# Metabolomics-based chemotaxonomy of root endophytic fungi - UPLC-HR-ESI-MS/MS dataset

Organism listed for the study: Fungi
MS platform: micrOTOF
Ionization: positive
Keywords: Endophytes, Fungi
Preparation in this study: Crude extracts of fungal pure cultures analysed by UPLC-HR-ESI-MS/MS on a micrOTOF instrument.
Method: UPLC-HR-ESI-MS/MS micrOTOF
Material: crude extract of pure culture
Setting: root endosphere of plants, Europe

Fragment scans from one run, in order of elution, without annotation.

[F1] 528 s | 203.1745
95.0696 128
95.0758 471
95.0819 776
95.0881 647
95.0943 276
105.0337 119
105.0662 999
106.0776 214
107.0874 228
109.1012 124
117.0900 171
119.0845 357
121.0958 319
127.9626 124
128.0561 157
131.1141 119
133.0923 266
141.0625 162
145.0963 176
147.1229 214

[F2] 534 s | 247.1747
95.0758 807
95.0819 999
95.0881 634
104.0466 461
105.0727 577
115.9588 423
121.0679 596
121.1028 653
130.0473 403
141.9313 480
146.0541 365
148.9621 519
173.0733 596
188.0821 519
188.9454 307

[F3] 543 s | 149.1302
103.0514 263
105.0662 999
133.0996 358

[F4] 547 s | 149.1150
95.0758 478
95.0820 999
95.0881 912
95.0943 420
105.0532 319
107.0808 709
107.1071 376
119.0914 492
120.9980 449
121.0190 840
121.0399 724
130.0835 622

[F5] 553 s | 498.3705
95.0758 174
95.0820 261
95.0881 174
123.1451 186
163.0705 174
180.9736 199
236.1299 391
236.1396 862
236.1494 999
236.1592 652
236.1689 292
236.1787 223
236.1884 223
241.0249 254
241.0347 248
260.1227 180
334.9966 211
335.0082 546
335.0198 608
335.0315 403
335.0431 174
379.1643 174
383.2563 186
411.6647 472
411.6905 447
411.7678 348
425.2800 192
498.3646 254

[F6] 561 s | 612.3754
95.0881 266
102.1251 766
117.0831 275
159.1127 466
168.0964 858
173.0733 275
190.0645 250
196.1273 874
197.1158 325
213.1586 250
214.1240 799
215.1475 241
252.9616 241
253.1939 241
286.1459 241
399.2221 333
399.2729 275
400.2506 233
411.6647 999
411.6905 633
411.7678 899
418.3148 400
479.9922 266

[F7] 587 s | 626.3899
107.0874 346
107.0939 298
146.1155 298
157.1880 317
168.0800 336
168.0882 577
168.0964 567
186.1015 547
186.1102 845
186.1189 615
186.1275 375
186.1362 663
186.1448 788
186.1535 490
196.1095 355
196.1184 490
196.1273 423
230.1661 307
300.1615 317
300.1725 317
375.2295 327
375.2418 365
411.6647 999
411.6905 615
411.7420 384
411.7678 538
415.2419 355
415.2548 375

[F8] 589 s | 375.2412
95.0758 527
95.0820 922
95.0882 900
95.0943 549
102.1251 483
102.1379 406
107.0808 714
108.0887 494
109.1012 680
110.1052 692
117.0694 439
119.0776 999
121.0958 714
131.1069 362
134.0980 428
135.1148 406
149.1481 351
159.0806 428
159.1127 538
173.1234 768
175.1096 384
216.1735 351
244.2102 560
283.2525 867

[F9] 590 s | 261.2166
95.0696 596
95.0758 822
95.0820 854
95.0882 741
95.0943 564
105.0402 338
105.0467 354
105.0857 338
105.0922 338
107.0742 516
107.0808 999
107.0874 886
107.0939 500
121.0888 435
121.0958 467
134.0906 596
134.0980 644
134.1053 338
135.1000 564
135.1074 967
135.1148 822
139.1082 500
139.1156 403
147.0998 516
147.1075 435
153.0593 370
155.0853 403
175.1432 403

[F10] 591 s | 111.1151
102.1059 999

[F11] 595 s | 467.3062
98.1029 255
98.1092 264
105.0272 372
105.0337 255
105.0597 313
105.0662 245
137.0559 362
137.0633 284
142.0751 274
142.0827 235
150.1192 264
157.0846 245
164.1265 264
164.1347 264
172.9563 235
180.0520 235
211.1420 294
211.1513 255
228.1471 245
238.1642 255
368.2620 284
411.6647 862
411.6905 666
411.7678 598
465.2741 304
465.2878 362
465.3015 264
467.3038 999

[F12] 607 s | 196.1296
100.0690 575
100.0753 999
100.0817 699
100.0880 300
109.0880 500
109.0946 674
109.1013 400
135.0336 325
135.0410 799
135.0484 824
135.0558 425
155.9010 200

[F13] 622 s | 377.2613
95.0696 263
95.0758 743
95.0820 999
95.0882 706
95.0943 300
101.0497 248
101.0561 233
102.1187 210
102.1251 270
107.1137 218
109.1079 270
109.1145 270
119.0845 203
121.0958 233
121.1028 203
122.1043 210
130.9978 195
131.0051 255
135.1000 203
135.1074 210
143.0837 270
143.0913 218
147.1075 218
147.1152 210
156.8777 218
158.9925 263
161.1299 203
320.1919 195

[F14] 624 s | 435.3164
102.1123 515
102.1187 979
102.1251 999
102.1315 585
105.0337 262
105.0402 545
105.0467 605
105.0532 414
153.0279 252
153.0357 293
153.1379 323
153.1458 272
185.1324 272
262.0829 252
262.0931 394
262.1034 272
265.1868 262
281.1614 272
328.1504 262
335.1826 272
355.2049 373
355.2169 444
355.2288 293
381.1704 262
411.6647 848
411.6905 767
411.7421 282
411.7678 646

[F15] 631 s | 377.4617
95.0758 447
95.0820 911
95.0882 824
95.0943 438
96.0816 815
96.0878 999
96.0941 736
96.1003 386
97.0615 386
107.0808 421
107.0874 648
107.0939 596
107.1005 412
108.0821 386
109.1013 447
119.0776 473
119.0845 657
119.0914 587
121.0958 482
121.1028 482
122.0973 430
122.1043 438
123.1099 386
123.1170 596
123.1240 508
134.1053 491
135.1148 438
135.1222 543

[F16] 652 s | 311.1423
95.0758 473
95.0820 736
95.0882 762
95.0944 841
95.1005 894
95.1067 526
102.1251 736
102.1315 762
117.9575 500
121.0819 789
121.0888 710
126.9803 500
137.1154 526
137.1228 552
143.0002 683
145.0963 500
145.1040 605
153.0436 868
153.0515 999
169.0777 657
169.0860 657
247.1369 579

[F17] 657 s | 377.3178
102.1187 148
105.0792 227
106.0711 170
107.0874 227
109.1079 216
117.0694 165
155.0853 216
156.9891 153
157.1005 999
158.9925 170
159.0726 182
159.1127 386
181.0847 187
184.1142 392
193.0973 165
199.1451 153
209.1350 193
213.1586 165
214.0033 318
215.9961 165
252.1844 176

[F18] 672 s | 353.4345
96.0941 387
97.0928 587
97.0990 649
97.1053 350
102.1187 861
102.1251 999
102.1315 587
107.0808 362
109.0615 312
109.0681 375
109.0946 325
111.1071 575
111.1138 837
111.1205 712
111.1272 312
125.0909 375
125.0980 312
133.0996 450
133.1070 400
161.1218 387
170.9825 437
170.9908 325
186.9689 362
222.0206 337
222.0301 350
223.0628 325
256.0213 350
266.9479 425

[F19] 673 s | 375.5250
95.0758 657
95.0820 847
95.0882 514
109.1013 571
121.0958 285
129.0642 276
143.0761 361
145.0963 428
155.0853 314
157.0050 552
169.0117 361
173.1234 380
187.0124 285
197.1426 333
199.1451 514
211.1420 923
214.0033 942
224.1454 295
240.0793 276
250.1512 276
251.1668 304
252.1844 999
307.2449 276

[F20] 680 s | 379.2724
97.0928 345
97.0990 701
97.1053 666
102.1251 999
107.0808 701
109.1013 820
111.0402 392
125.0980 345
137.0633 440
138.1286 380
143.0913 690
149.1326 416
157.1085 380
158.9685 452
197.1248 654
208.1076 392
223.1481 345
225.1735 583
235.1452 547
249.1478 559
253.1940 523

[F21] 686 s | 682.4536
100.1071 468
100.1134 578
100.1198 406
131.0705 258
131.0778 273
210.1281 375
210.1373 492
210.1465 585
210.1558 765
210.1650 679
210.1742 570
210.1834 382
228.1376 328
228.1471 570
228.1567 484
228.1663 250
328.2079 258
328.2195 258
345.2097 289
385.7221 281
411.6648 812
411.6906 937
411.7679 343
455.3138 265
555.3276 281
555.3427 382
649.8566 999
649.8890 281

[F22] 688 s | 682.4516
100.1071 355
100.1134 405
100.1198 253
200.1592 413
210.1373 999
213.1401 217
214.1334 427
228.1471 492
228.2143 297
261.2199 224
318.2402 210
328.2079 963
329.1982 543
374.2091 232
411.6648 840
411.6906 521
411.7679 579
455.2867 384
463.3309 210
551.3388 217
649.8890 608
649.9861 376

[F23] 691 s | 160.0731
116.0409 370
116.0477 851
116.0546 888
116.0614 370
117.0488 555
117.0556 999
117.0625 740

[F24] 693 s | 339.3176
95.0758 679
95.0820 900
95.0882 660
97.0490 265
97.0552 481
97.0615 567
97.0677 327
97.0928 641
97.0990 987
97.1053 752
97.1115 450
97.1178 401
97.1241 296
107.0874 697
109.1013 734
111.0804 364
111.1138 771
121.1028 999
123.1099 327
135.1148 980
149.1327 314
163.1516 370
176.9380 284
191.1781 579

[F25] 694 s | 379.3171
97.0552 508
98.0526 410
98.0589 753
98.0652 704
102.1251 442
107.0742 410
107.0808 524
108.0821 639
108.0887 606
109.0880 753
109.0946 868
109.1013 622
111.0737 622
111.0804 475
117.0625 442
117.0694 459
121.0958 557
125.0909 475
125.0980 410
126.0945 442
135.1001 524
135.1074 901
135.1148 999
135.1222 557
159.1127 508
174.1360 410
198.9928 639
199.0018 508

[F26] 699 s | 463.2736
103.1223 274
103.1288 416
103.1352 297
149.1249 309
163.0624 380
163.0705 309
175.1012 274
175.1096 416
175.1180 333
183.1159 274
186.1275 297
195.1058 297
195.1147 297
216.1455 369
216.1548 321
237.1557 404
237.1655 321
246.1594 285
327.2651 297
330.0861 333
355.1929 297
355.2049 571
355.2169 500
356.2590 297
411.6648 571
411.6906 999
411.7679 571
463.2762 583

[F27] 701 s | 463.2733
95.0820 456
95.0882 565
95.0944 369
102.1187 348
105.0662 304
105.0727 293
107.0808 456
107.0874 500
109.1013 358
121.0958 423
121.1028 402
125.0909 445
125.0980 576
125.1051 293
158.9605 380
185.1238 304
189.0153 315
228.0225 380
244.2599 315
355.1810 326
355.1929 717
355.2049 912
355.2169 858
355.2289 586
379.2880 304
411.6648 999
411.6906 782
411.7679 391

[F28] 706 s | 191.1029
96.0194 515
96.0256 908
96.0318 696
96.0380 303
105.0597 605
105.0662 999
105.0727 696
105.0792 303
107.0414 333
107.0480 303

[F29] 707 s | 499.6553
95.0758 702
95.0820 999
95.0882 822
95.0944 512
95.1005 373
95.1067 202
97.0928 259
109.1013 304
109.1079 221
120.0915 196
121.0888 379
121.0958 759
121.1028 784
121.1098 462
123.1170 196
125.1193 209
135.1148 196
137.1303 240
139.1007 266
139.1082 335
139.1157 297
139.1232 253
241.0348 202
283.1457 202
410.2871 221
411.6648 810
411.6906 733
411.7679 455

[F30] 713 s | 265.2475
95.0696 324
95.0758 666
95.0820 999
95.0882 720
97.0552 288
97.0865 396
97.0928 819
97.0990 792
97.1053 441
98.9729 432
98.9792 648
98.9855 459
102.1187 288
106.0319 288
106.0384 297
109.0880 333
109.0946 558
109.1013 387
135.1074 432
135.1148 639
135.1222 477
145.0887 378
145.0963 279
147.1153 342
147.1230 387
148.1107 315
192.0925 315
194.0074 297

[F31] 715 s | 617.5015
95.0820 383
101.0625 514
101.0689 570
101.0753 467
109.0814 420
109.0880 738
109.0946 999
109.1013 999
109.1079 625
111.1071 430
111.1138 401
313.2633 411
313.2746 411
339.2646 551
339.2763 924
339.2880 765
339.2997 448
340.2714 551
340.2831 710
340.2948 523
411.6648 747
411.6906 710
411.7679 411
578.5081 439
578.5234 392
613.4044 392
613.4200 495
613.4358 420

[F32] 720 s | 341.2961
95.0758 686
95.0820 999
95.0882 722
95.0944 433
95.1005 457
95.1067 397
96.0816 433
96.0878 313
97.0615 313
97.0928 674
97.0990 650
108.0887 445
108.0953 457
109.0880 470
109.0946 939
109.1013 795
111.1205 325
115.1055 470
115.1123 361
121.0958 373
121.1028 421
123.1099 409
123.1170 421
125.1122 530
125.1193 493
175.0004 349
251.0762 349
251.0863 337

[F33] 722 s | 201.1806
98.0589 342
98.0652 657
98.0714 552
105.0662 815
118.1024 473
119.0776 999
121.0889 841
125.0625 526
130.0618 657
147.1076 789

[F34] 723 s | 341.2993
95.0634 112
95.0696 136
95.0758 273
95.0820 391
95.0882 292
97.0865 205
97.0928 670
97.0990 999
97.1053 739
97.1115 298
107.0808 205
107.0874 168
109.0880 273
109.0946 596
109.1013 583
109.1079 285
111.1071 354
111.1138 627
111.1205 552
111.1272 205
147.1076 143
147.1153 155
174.9415 118
174.9500 285
174.9583 285
174.9668 143
296.2244 130
296.2353 118

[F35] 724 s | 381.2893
95.0758 227
95.0820 227
97.0865 299
97.0928 711
97.0990 999
97.1053 721
97.1115 319
102.1187 536
102.1251 721
102.1315 453
112.1136 175
112.1203 216
133.0777 185
133.0850 206
137.1154 196
137.1228 268
137.1303 165
157.0925 268
157.1005 360
157.1085 237
162.9003 227
162.9084 165
213.9940 196
214.0033 268
214.0126 185
214.9892 175
214.9986 278
215.0079 206

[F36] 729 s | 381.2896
95.0758 339
95.0820 838
95.0882 999
95.0944 707
95.1005 296
96.0816 135
97.0865 148
97.0928 212
97.0990 161
103.0772 262
103.0837 245
107.0742 148
107.0808 279
107.0874 241
109.1013 161
109.1079 152
110.0986 152
139.1007 174
139.1082 152
156.9812 152
157.0925 165
157.1005 212
157.1085 157
157.1164 148
168.0965 135
187.1427 148
322.2522 174
322.2636 157

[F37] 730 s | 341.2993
95.0758 431
95.0820 730
95.0882 696
95.0944 444
95.1005 209
97.0615 115
97.0928 192
97.0990 290
97.1053 192
109.0880 329
109.0946 837
109.1013 999
109.1079 628
109.1145 239
110.1052 145
117.0831 115
117.0900 137
117.1106 115
118.1024 124
123.1099 243
123.1170 286
123.1240 218
123.1311 120
139.1007 124
139.1082 128
157.1164 124
157.1244 124
249.1979 115

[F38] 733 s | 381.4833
95.0758 542
95.0820 999
95.0882 819
95.0944 383
96.0754 287
96.0816 595
96.0878 648
96.0941 521
96.1003 404
97.0990 478
97.1053 500
109.0946 436
109.1013 595
109.1079 372
110.0919 287
110.0986 404
110.1052 266
125.0625 330
125.0696 510
125.0767 340
125.0980 276
145.0963 308
145.1040 266
157.1005 276
164.1266 266
184.2090 266
227.1793 308
364.1783 287

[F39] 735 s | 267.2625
98.9539 611
98.9603 999
98.9666 638
98.9729 389
98.9792 749
98.9855 888
98.9919 500
102.0866 583
102.0930 611
116.9732 638
116.9801 583
117.0625 389
166.0606 527
166.0687 749
166.0769 444
175.1348 611
175.1432 749
175.1516 416
189.9770 361
189.9857 777
189.9945 694
222.0206 361
222.0301 694
222.0395 638

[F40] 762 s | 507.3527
105.0662 291
154.0904 427
154.0982 291
161.0573 291
161.0654 270
168.1047 270
195.0881 354
195.0970 541
195.1058 375
203.1715 270
203.1806 333
223.1102 333
223.1197 364
229.1267 270
229.1363 302
229.1844 395
229.1940 302
233.2209 385
252.1138 281
299.1501 333
299.1611 291
325.1087 281
337.1972 343
411.6648 874
411.6906 999
411.7679 500
457.3353 281
457.3489 385

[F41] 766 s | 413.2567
95.0820 285
97.0928 345
97.0990 285
109.0946 452
150.0337 916
158.9765 987
173.0900 999
188.1519 321
192.1101 464
197.1248 274
207.1102 369
224.0219 476
225.1259 392
241.0348 416
269.1731 452
410.4673 833
411.4586 309
411.6648 856
411.6906 761
411.7421 333

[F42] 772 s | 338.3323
95.0758 680
95.0820 934
95.0882 709
95.0944 333
97.0865 507
97.0928 803
97.0990 999
97.1053 775
97.1115 514
97.1178 340
100.0690 340
100.0753 507
100.0817 420
100.0880 268
100.1071 268
100.1134 297
107.0742 398
107.0808 500
107.0874 304
109.0880 253
109.0946 492
109.1013 507
112.0799 340
112.0867 304
125.1122 319
125.1193 304
254.2866 261
254.2967 261

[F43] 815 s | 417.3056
121.0609 357
129.0498 250
149.0164 380
150.0181 380
157.1005 238
158.1049 309
158.9846 595
159.1127 357
182.1889 404
271.1147 250
361.2995 190
378.3362 155
411.6648 761
411.6906 999
411.7421 143
411.7679 856
